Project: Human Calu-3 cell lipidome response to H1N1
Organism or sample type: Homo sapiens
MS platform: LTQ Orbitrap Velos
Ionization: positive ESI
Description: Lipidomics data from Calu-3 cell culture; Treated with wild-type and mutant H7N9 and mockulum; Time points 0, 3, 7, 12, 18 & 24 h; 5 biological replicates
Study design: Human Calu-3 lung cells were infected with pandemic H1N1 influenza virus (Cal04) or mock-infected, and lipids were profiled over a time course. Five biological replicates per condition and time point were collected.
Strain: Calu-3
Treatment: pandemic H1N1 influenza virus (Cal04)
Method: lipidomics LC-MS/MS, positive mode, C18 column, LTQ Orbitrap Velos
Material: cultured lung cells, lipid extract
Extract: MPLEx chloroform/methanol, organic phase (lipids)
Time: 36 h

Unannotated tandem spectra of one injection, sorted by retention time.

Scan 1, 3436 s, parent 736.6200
(146.9814, 81)
(184.0728, 999)
(185.0765, 252)
(186.0774, 91)
(294.3152, 46)
(295.3185, 76)
(296.3203, 26)
(590.5584, 63)
(612.5424, 36)

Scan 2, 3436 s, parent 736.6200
(184.0412, 63)
(267.2700, 38)
(287.2682, 25)
(295.3627, 999)
(296.3647, 250)
(430.2618, 73)
(448.5323, 106)
(449.4296, 95)
(467.4446, 43)
(538.6828, 32)
(590.6245, 596)
(611.6099, 180)
(612.6601, 783)
(613.8523, 54)
(692.8645, 109)
(708.2125, 39)

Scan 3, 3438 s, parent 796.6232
(184.0074, 999)
(655.6344, 344)
(737.6874, 119)

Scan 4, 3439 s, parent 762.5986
(183.9867, 999)
(186.1070, 23)
(298.2681, 44)
(464.1220, 32)
(506.1504, 69)
(524.3790, 88)
(579.7173, 58)
(636.2986, 54)
(639.5511, 77)
(719.4724, 56)
(745.5803, 111)

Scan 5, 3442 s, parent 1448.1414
(337.3443, 132)
(364.1815, 72)
(390.4040, 80)
(392.2186, 60)
(579.5912, 861)
(605.7235, 278)
(612.4935, 93)
(657.4354, 43)
(702.7623, 83)
(710.6116, 74)
(718.6472, 71)
(719.6594, 50)
(720.5762, 999)
(728.6326, 682)
(746.1405, 102)
(746.7569, 512)
(968.2308, 116)
(969.0621, 228)
(970.7935, 51)
(1082.8038, 95)
(1205.6920, 52)
(1327.6263, 33)

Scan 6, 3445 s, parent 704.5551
(269.2111, 506)
(379.1829, 999)
(563.6440, 371)
(578.4245, 452)
(618.9457, 284)

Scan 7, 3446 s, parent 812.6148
(165.9314, 58)
(184.0562, 999)
(207.8719, 122)
(435.1125, 42)
(487.2854, 44)
(488.3217, 152)
(489.4355, 53)
(503.3434, 25)
(514.6133, 100)
(515.2804, 103)
(529.1135, 148)
(547.0598, 38)
(578.4097, 34)
(605.7882, 84)
(629.5314, 81)
(631.8302, 98)
(650.5640, 89)
(692.5924, 148)
(714.8408, 38)
(766.6499, 82)
(794.9559, 243)
(810.8088, 91)

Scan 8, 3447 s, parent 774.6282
(184.0229, 999)
(185.0148, 241)
(186.0079, 85)
(731.6185, 185)

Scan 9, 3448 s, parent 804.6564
(354.3977, 120)
(464.5526, 590)
(489.1578, 232)
(490.3112, 650)
(530.3232, 224)
(554.2552, 368)
(556.2256, 222)
(614.7677, 379)
(621.6265, 580)
(684.1823, 325)
(738.4183, 213)
(744.1724, 313)
(774.7131, 999)
(786.5127, 633)

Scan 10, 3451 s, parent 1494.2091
(720.6589, 79)
(721.6797, 85)
(722.6705, 37)
(746.6649, 831)
(747.6618, 999)
(748.6486, 262)
(760.6838, 131)
(761.6974, 187)
(762.6975, 42)
(772.7264, 99)
(773.7034, 124)
(774.6881, 37)
(929.8112, 72)
(930.7412, 88)
(931.7560, 33)
(1434.1267, 54)
(1435.2041, 24)

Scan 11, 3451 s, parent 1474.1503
(390.3115, 54)
(392.3254, 24)
(587.8379, 91)
(605.5889, 999)
(613.4909, 89)
(631.6920, 50)
(679.5130, 27)
(728.6149, 265)
(729.4407, 86)
(744.8610, 44)
(746.6864, 909)
(749.6316, 69)
(754.7322, 78)
(969.0636, 44)
(994.8696, 36)
(997.4148, 41)
(1119.8164, 66)
(1167.2971, 24)
(1169.1426, 23)
(1233.6322, 24)
(1244.1230, 52)
(1363.9053, 27)

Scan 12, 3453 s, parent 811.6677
(184.0252, 102)
(489.3877, 27)
(518.4250, 20)
(627.5604, 33)
(628.6188, 119)
(751.9045, 228)
(752.5320, 999)
(754.9491, 25)
(768.5144, 55)
(793.5758, 51)

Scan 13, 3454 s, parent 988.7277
(328.9258, 333)
(331.1069, 365)
(382.4195, 265)
(390.0898, 665)
(416.1885, 210)
(425.1266, 184)
(426.1410, 431)
(450.1011, 203)
(451.4312, 143)
(516.8112, 127)
(575.3979, 176)
(585.4009, 189)
(611.6451, 136)
(690.2130, 238)
(765.6687, 249)
(859.0797, 697)
(861.5178, 590)
(961.2395, 409)
(969.7217, 495)
(970.8274, 999)
(971.6620, 138)
(973.4921, 120)

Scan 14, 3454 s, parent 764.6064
(184.0729, 999)
(185.0765, 244)
(186.0773, 101)
(262.2525, 29)
(764.6063, 32)

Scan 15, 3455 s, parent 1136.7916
(387.3940, 152)
(416.4706, 102)
(464.5496, 182)
(473.1290, 108)
(490.4481, 146)
(498.4665, 206)
(563.5555, 148)
(658.5568, 287)
(718.7108, 280)
(746.6693, 434)
(748.5214, 242)
(788.6842, 295)
(836.7548, 172)
(856.3301, 439)
(869.0775, 901)
(974.8279, 284)
(986.0266, 198)
(990.6764, 492)
(1053.6971, 125)
(1077.8192, 206)
(1118.9706, 999)
(1120.2916, 142)

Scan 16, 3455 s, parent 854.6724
(170.2072, 132)
(223.9111, 137)
(225.1825, 137)
(407.2413, 218)
(464.4470, 152)
(472.2873, 375)
(515.2831, 332)
(516.3610, 506)
(526.6988, 292)
(543.5201, 200)
(560.1366, 242)
(630.6953, 157)
(671.7140, 252)
(723.4279, 440)
(756.7412, 309)
(758.2960, 325)
(778.1494, 411)
(789.0737, 380)
(795.4805, 999)
(797.8198, 224)
(811.5521, 134)
(835.8716, 291)

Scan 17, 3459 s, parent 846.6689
(184.0189, 275)
(301.2856, 27)
(428.3264, 207)
(464.4182, 109)
(465.3259, 27)
(533.3317, 61)
(552.2933, 238)
(609.3994, 161)
(662.0631, 155)
(662.8944, 130)
(663.4960, 34)
(723.4756, 202)
(756.7421, 64)
(772.4968, 63)
(781.9061, 45)
(783.8296, 78)
(786.5758, 214)
(787.4886, 999)
(788.7330, 145)
(796.2200, 55)
(810.7709, 101)
(828.7076, 171)

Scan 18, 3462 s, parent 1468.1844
(483.4600, 43)
(632.6741, 25)
(720.6698, 682)
(721.6575, 599)
(722.6786, 125)
(734.7495, 135)
(735.7518, 168)
(746.6865, 473)
(747.7327, 999)
(748.6584, 149)
(760.6769, 198)
(761.6787, 102)
(832.6731, 40)
(845.5701, 25)
(850.8619, 50)
(903.7052, 33)
(929.6884, 96)
(931.7927, 49)
(1210.2224, 28)
(1407.7119, 135)
(1408.3539, 50)
(1449.9299, 33)

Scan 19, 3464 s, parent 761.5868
(183.9760, 999)
(185.0539, 281)
(343.1299, 53)
(509.1515, 47)
(524.4251, 23)
(540.4125, 27)
(593.5846, 40)
(615.5861, 146)
(637.6559, 196)
(736.8524, 67)
(743.7729, 64)

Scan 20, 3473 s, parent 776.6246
(120.9661, 38)
(124.9997, 37)
(164.0079, 45)
(184.0729, 999)
(185.0767, 292)
(186.0774, 260)
(187.0811, 50)
(733.5125, 31)

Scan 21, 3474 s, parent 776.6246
(184.0424, 351)
(185.0025, 189)
(186.0695, 142)
(187.0520, 46)
(385.2684, 85)
(386.2611, 21)
(390.2682, 36)
(392.3200, 335)
(511.4565, 37)
(591.6896, 290)
(613.5522, 42)
(635.5532, 180)
(653.6302, 63)
(733.5155, 999)
(758.6338, 138)
(759.7722, 21)
(776.6360, 134)

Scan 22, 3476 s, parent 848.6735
(183.9007, 999)
(221.9915, 48)
(466.4033, 98)
(494.6880, 111)
(535.4419, 83)
(544.8818, 45)
(553.0784, 52)
(563.6118, 48)
(584.0956, 193)
(665.4812, 413)
(666.7543, 242)
(668.0079, 83)
(686.8850, 67)
(707.8499, 43)
(750.6348, 114)
(751.6067, 132)
(765.5111, 328)
(788.9087, 367)
(789.7500, 40)
(821.4594, 41)
(830.8755, 380)
(845.2931, 100)

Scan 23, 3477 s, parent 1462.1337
(124.9991, 45)
(126.0868, 33)
(136.9893, 37)
(180.0112, 38)
(184.0728, 999)
(237.9802, 37)
(286.2459, 40)
(339.2888, 44)
(362.2733, 32)
(392.1608, 32)
(423.4373, 33)
(558.4728, 35)
(605.5491, 198)
(632.8163, 32)
(759.6169, 35)
(784.1031, 36)
(896.6722, 32)
(1264.7559, 37)
(1268.5587, 85)
(1297.2128, 110)
(1297.8555, 47)
(1298.2275, 99)

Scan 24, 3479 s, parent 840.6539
(184.0602, 548)
(213.1093, 321)
(261.9774, 320)
(349.4154, 471)
(399.1079, 303)
(492.5584, 471)
(493.4521, 999)
(503.3631, 501)
(569.4852, 349)
(633.7079, 395)
(640.6636, 308)
(653.8184, 874)
(695.4574, 326)
(699.3280, 447)
(717.6342, 616)
(753.3524, 350)
(781.1227, 447)
(782.5502, 543)
(797.6617, 408)
(809.7205, 554)
(822.8767, 552)
(832.2207, 423)

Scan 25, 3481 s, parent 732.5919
(165.9547, 69)
(184.1052, 839)
(305.2570, 28)
(369.1591, 42)
(504.5380, 145)
(548.7169, 54)
(587.4282, 281)
(589.5006, 24)
(598.3588, 46)
(609.5505, 999)
(634.5566, 28)
(635.5431, 134)
(714.6362, 78)

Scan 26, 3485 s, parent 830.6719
(184.0709, 511)
(309.2256, 472)
(311.6855, 129)
(464.1576, 163)
(476.4916, 129)
(490.4487, 280)
(493.3364, 223)
(522.8557, 81)
(546.1595, 247)
(563.1801, 374)
(574.3516, 113)
(647.4098, 120)
(659.3818, 232)
(728.4983, 155)
(734.6068, 399)
(756.5880, 99)
(771.5338, 999)
(787.2455, 135)
(788.7897, 109)
(793.2748, 286)
(812.6200, 548)

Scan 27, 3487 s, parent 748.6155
(184.0186, 999)
(184.9842, 224)
(185.9809, 82)
(605.5649, 34)
(606.5728, 28)
(607.6538, 302)

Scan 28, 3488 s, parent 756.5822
(95.0850, 35)
(146.9815, 155)
(184.0728, 999)
(363.2887, 234)
(364.2918, 380)
(365.2952, 278)
(391.3198, 94)
(392.3232, 195)
(393.3267, 163)
(394.2973, 39)
(551.5415, 114)
(573.4694, 42)
(615.5721, 80)
(697.5145, 339)
(738.5670, 26)
(756.5889, 143)

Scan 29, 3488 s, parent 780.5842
(212.0707, 14)
(432.4083, 13)
(441.2229, 20)
(682.9436, 40)
(713.9359, 19)
(721.5669, 621)
(780.5873, 999)

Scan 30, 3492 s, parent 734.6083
(184.0203, 999)
(294.3662, 239)
(321.3850, 21)
(334.3371, 44)
(451.1948, 34)
(455.0210, 57)
(523.6224, 61)
(569.5475, 33)
(589.6195, 102)
(609.7072, 48)
(611.5857, 318)
(614.7217, 42)
(636.7125, 48)
(690.6196, 24)

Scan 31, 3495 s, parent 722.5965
(124.9998, 24)
(184.0730, 999)
(185.0767, 253)
(186.0774, 102)

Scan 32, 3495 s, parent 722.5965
(181.1770, 41)
(184.0737, 999)
(185.0514, 611)
(186.2402, 86)
(195.0598, 31)
(384.3049, 63)
(438.3727, 66)
(483.3827, 42)
(575.5946, 76)
(576.7244, 63)
(599.6549, 100)
(636.4364, 32)
(664.7161, 49)
(679.7654, 87)
(696.4200, 75)
(705.8008, 70)

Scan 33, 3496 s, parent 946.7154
(604.6645, 922)
(618.5525, 388)
(626.6903, 735)
(668.8785, 274)
(673.6219, 291)
(789.7383, 375)
(812.2068, 506)
(814.9545, 626)
(876.2092, 999)
(887.6624, 114)
(911.9662, 224)
(917.1250, 816)
(925.0482, 691)
(932.8081, 658)

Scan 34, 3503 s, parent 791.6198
(124.9996, 56)
(184.0729, 999)
(185.0765, 310)
(186.0772, 229)
(187.0803, 28)

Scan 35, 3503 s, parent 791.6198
(184.0399, 999)
(184.9732, 481)
(185.9839, 267)
(187.0476, 30)
(415.2119, 26)
(424.3128, 21)
(492.5747, 33)
(505.5493, 20)
(606.5522, 370)
(650.5717, 28)
(693.5330, 84)
(732.5941, 47)
(774.6582, 42)

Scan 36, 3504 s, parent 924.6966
(329.9582, 197)
(333.2600, 135)
(388.0926, 174)
(435.4704, 240)
(518.4542, 401)
(522.0553, 398)
(586.6091, 415)
(612.5194, 320)
(624.1163, 149)
(646.8174, 131)
(691.4689, 244)
(778.9634, 240)
(783.4127, 389)
(837.5463, 455)
(842.7444, 555)
(864.7693, 365)
(865.4189, 267)
(889.7965, 378)
(904.4390, 248)
(906.6365, 999)
(907.8135, 239)
(911.3170, 274)

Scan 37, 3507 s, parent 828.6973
(184.0784, 521)
(248.1025, 163)
(309.2367, 115)
(472.0254, 119)
(477.4336, 169)
(488.3625, 230)
(489.1931, 122)
(491.1916, 142)
(506.5903, 199)
(542.3702, 137)
(628.4301, 205)
(646.5433, 147)
(666.8008, 256)
(725.4191, 169)
(740.9762, 254)
(754.8071, 181)
(768.4869, 215)
(769.4597, 999)
(770.6013, 129)
(786.9771, 317)
(801.3009, 146)
(810.7250, 548)

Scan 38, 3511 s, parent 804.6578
(185.1509, 386)
(276.2549, 200)
(343.3501, 335)
(421.3671, 394)
(511.2926, 281)
(548.2933, 184)
(601.8866, 381)
(616.5661, 999)
(638.8246, 126)
(642.7587, 686)
(761.8866, 541)
(786.8459, 488)
(789.7455, 571)

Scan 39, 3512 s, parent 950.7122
(283.2728, 68)
(338.0721, 64)
(504.3728, 93)
(506.3767, 77)
(615.5026, 98)
(668.4037, 70)
(710.7480, 73)
(765.6255, 72)
(768.7771, 446)
(827.6455, 999)
(834.7817, 168)
(851.9667, 82)
(856.7745, 64)
(890.8246, 74)
(891.8820, 103)
(892.5831, 90)
(893.2660, 95)
(914.9996, 93)
(920.5479, 115)
(923.5710, 90)
(924.5195, 81)
(932.8447, 396)

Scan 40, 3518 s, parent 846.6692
(184.0698, 128)
(291.2015, 35)
(464.4434, 126)
(465.4895, 39)
(490.4952, 38)
(521.3643, 70)
(547.5917, 29)
(552.0654, 30)
(562.3632, 56)
(579.4495, 31)
(663.6541, 74)
(703.7788, 42)
(705.0857, 50)
(705.8173, 76)
(723.6200, 88)
(775.5994, 48)
(786.5704, 117)
(787.5819, 999)
(788.3976, 54)
(789.5385, 38)
(803.6780, 88)
(828.4987, 181)

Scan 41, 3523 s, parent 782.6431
(95.0857, 20)
(121.1012, 23)
(146.9818, 150)
(184.0731, 143)
(252.2685, 202)
(264.2684, 999)
(282.2789, 86)
(356.3518, 27)
(390.3077, 26)
(577.5024, 29)
(590.5882, 26)
(599.4942, 49)
(602.5869, 108)
(604.6020, 50)
(620.5976, 24)
(723.5327, 44)

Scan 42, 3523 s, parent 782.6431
(356.2880, 24)
(599.5586, 67)
(602.5690, 389)
(604.6331, 49)
(620.6284, 239)
(723.5350, 999)
(724.3783, 49)

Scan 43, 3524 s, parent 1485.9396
(392.2537, 975)
(513.1978, 345)
(589.5627, 608)
(601.6688, 527)
(671.8363, 430)
(697.6069, 387)
(709.6199, 405)
(740.6406, 916)
(742.6176, 604)
(756.6050, 508)
(758.6243, 488)
(766.6050, 404)
(768.8013, 999)
(782.6234, 334)
(813.8096, 663)
(917.7343, 484)
(1182.1539, 349)
(1323.8162, 756)
(1340.0154, 394)
(1424.0013, 542)
(1457.8911, 538)
(1468.1907, 771)

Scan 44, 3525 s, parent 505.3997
(164.0838, 238)
(184.0996, 256)
(204.9722, 90)
(249.1540, 85)
(253.0290, 106)
(313.2675, 301)
(417.9799, 338)
(435.4016, 229)
(445.3428, 350)
(470.2675, 308)
(476.2096, 569)
(487.5343, 999)
(495.2783, 451)

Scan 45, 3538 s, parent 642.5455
(183.2113, 20)
(264.3030, 17)
(276.1975, 24)
(284.3334, 9)
(307.2861, 9)
(320.3721, 11)
(326.3622, 15)
(356.3798, 11)
(396.3770, 13)
(463.5107, 27)
(554.2483, 11)
(582.2849, 8)
(600.2889, 9)
(605.8495, 15)
(630.2247, 15)
(637.9861, 10)
(642.5474, 999)

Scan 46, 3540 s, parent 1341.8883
(413.1074, 97)
(543.3789, 100)
(632.2719, 87)
(737.4369, 155)
(738.1331, 99)
(774.4686, 144)
(789.5688, 151)
(811.4805, 125)
(827.0588, 152)
(855.7947, 91)
(859.6769, 104)
(937.7422, 161)
(977.2515, 161)
(1030.3821, 114)
(1073.0500, 128)
(1138.9885, 253)
(1153.6561, 156)
(1199.9054, 107)
(1282.3811, 173)
(1299.2515, 203)
(1322.0095, 122)
(1323.9509, 999)

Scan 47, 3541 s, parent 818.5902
(371.3014, 57)
(550.2987, 33)
(633.8523, 26)
(635.6935, 32)
(695.5723, 35)
(720.6458, 28)
(759.6339, 999)
(775.5975, 157)
(800.8074, 25)

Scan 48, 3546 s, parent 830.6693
(175.8164, 85)
(183.9660, 675)
(369.2910, 746)
(377.2455, 155)
(446.3716, 299)
(490.1610, 96)
(504.5997, 281)
(515.3555, 130)
(532.3220, 560)
(534.4057, 830)
(548.8141, 211)
(563.1962, 107)
(578.2039, 327)
(630.4554, 108)
(697.6552, 456)
(748.3595, 354)
(774.7322, 426)
(787.6459, 999)
(812.1908, 883)
(812.9591, 633)

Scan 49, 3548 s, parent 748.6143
(184.0340, 999)
(184.9982, 226)
(186.0443, 101)
(364.3632, 23)
(563.6035, 81)
(605.6887, 28)
(606.8131, 27)
(607.6061, 220)

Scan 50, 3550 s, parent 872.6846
(184.0249, 277)
(310.0439, 263)
(464.3438, 972)
(465.4590, 300)
(466.5093, 196)
(490.4266, 217)
(491.5033, 169)
(492.4109, 389)
(494.5955, 126)
(563.8242, 121)
(590.5377, 127)
(687.6990, 196)
(689.6655, 118)
(768.8262, 103)
(774.7871, 113)
(785.6683, 152)
(788.5896, 168)
(809.5752, 168)
(812.9178, 338)
(813.7125, 999)
(814.4858, 164)
(854.7161, 286)

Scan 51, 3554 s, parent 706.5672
(124.9998, 22)
(184.0730, 999)
(185.0767, 28)
(294.3156, 22)
(295.3190, 25)
(313.2732, 236)
(314.2769, 356)
(315.2796, 188)
(341.3052, 21)
(342.3073, 31)
(392.2923, 25)
(393.2950, 48)
(394.2976, 30)

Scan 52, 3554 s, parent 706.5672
(184.1622, 876)
(392.3910, 681)
(393.3465, 364)
(453.2566, 247)
(468.5022, 517)
(561.4907, 235)
(575.5655, 301)
(582.6556, 438)
(583.7036, 999)
(663.6853, 339)
(671.4615, 218)
(687.7200, 144)
(689.1479, 270)
(697.9612, 239)

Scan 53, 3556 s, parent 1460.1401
(341.2569, 67)
(364.2815, 455)
(392.3512, 179)
(420.7860, 89)
(452.2689, 123)
(589.6136, 711)
(617.7601, 152)
(715.7806, 54)
(716.7433, 180)
(718.6324, 55)
(730.6505, 999)
(814.8339, 181)
(891.8134, 190)
(898.1011, 160)
(952.2260, 209)
(981.0718, 115)
(1174.9731, 61)
(1198.0719, 129)
(1342.7080, 83)
(1400.6411, 35)
(1441.3138, 251)

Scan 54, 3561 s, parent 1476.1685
(339.3504, 26)
(364.3960, 28)
(392.3325, 71)
(605.0327, 102)
(605.6501, 883)
(631.9757, 47)
(718.7080, 30)
(730.6066, 289)
(744.8429, 57)
(746.6278, 999)
(772.7054, 84)
(774.6469, 22)
(969.0063, 42)
(997.0028, 138)
(1432.1183, 21)
(1466.5520, 26)
(1476.1678, 27)

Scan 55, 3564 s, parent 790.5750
(184.0204, 999)
(185.1120, 179)
(186.1008, 97)
(605.5779, 538)
(606.2679, 23)
(692.6112, 43)
(731.7452, 25)
(747.5507, 47)

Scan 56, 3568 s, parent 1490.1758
(619.7156, 362)
(718.6837, 269)
(720.6073, 269)
(731.6210, 152)
(732.5984, 66)
(742.8364, 54)
(744.7257, 706)
(745.8627, 85)
(746.6692, 999)
(757.6841, 108)
(758.6447, 185)
(760.5894, 630)
(770.9379, 105)
(771.6295, 58)
(772.7051, 606)
(774.7235, 67)
(787.6391, 64)
(883.0060, 57)
(927.7612, 160)
(1042.1486, 59)
(1430.6440, 84)
(1431.3606, 107)

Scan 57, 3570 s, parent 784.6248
(184.0420, 356)
(336.1147, 42)
(337.3633, 46)
(459.2171, 99)
(488.3804, 85)
(515.3185, 43)
(520.4399, 43)
(544.6398, 76)
(590.5556, 109)
(591.6226, 39)
(601.5328, 159)
(602.6284, 54)
(603.7070, 86)
(604.5646, 121)
(622.6638, 220)
(643.8112, 45)
(662.8292, 47)
(686.6970, 47)
(725.0500, 162)
(725.6594, 999)
(763.1486, 47)
(766.6786, 140)

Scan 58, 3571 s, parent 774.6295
(184.0441, 408)
(185.0066, 77)
(186.0793, 39)
(464.6699, 15)
(490.5110, 15)
(503.3867, 11)
(511.6911, 10)
(650.6094, 12)
(731.6106, 41)
(756.6619, 19)
(774.6300, 999)

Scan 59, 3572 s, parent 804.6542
(183.9983, 203)
(385.2620, 180)
(392.3575, 83)
(420.4730, 219)
(466.2771, 69)
(497.3974, 86)
(511.2790, 169)
(521.0599, 57)
(523.4314, 110)
(539.6451, 114)
(605.7196, 90)
(611.3191, 123)
(624.6494, 76)
(663.7032, 256)
(680.5990, 81)
(706.6207, 211)
(744.5287, 100)
(761.5898, 999)
(762.6230, 124)
(768.6729, 165)
(772.6779, 87)
(787.4661, 123)

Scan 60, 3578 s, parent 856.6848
(184.0634, 999)
(479.2074, 166)
(503.4394, 196)
(528.7064, 208)
(559.6548, 169)
(563.1504, 208)
(577.5209, 175)
(585.3083, 276)
(592.5175, 246)
(599.5695, 246)
(618.7510, 199)
(629.6848, 392)
(768.8123, 306)
(774.6516, 393)
(779.7587, 201)
(797.8140, 806)
(811.7310, 206)
(818.4915, 172)
(829.5807, 160)
(838.1882, 361)
(839.0608, 345)
(840.0002, 262)
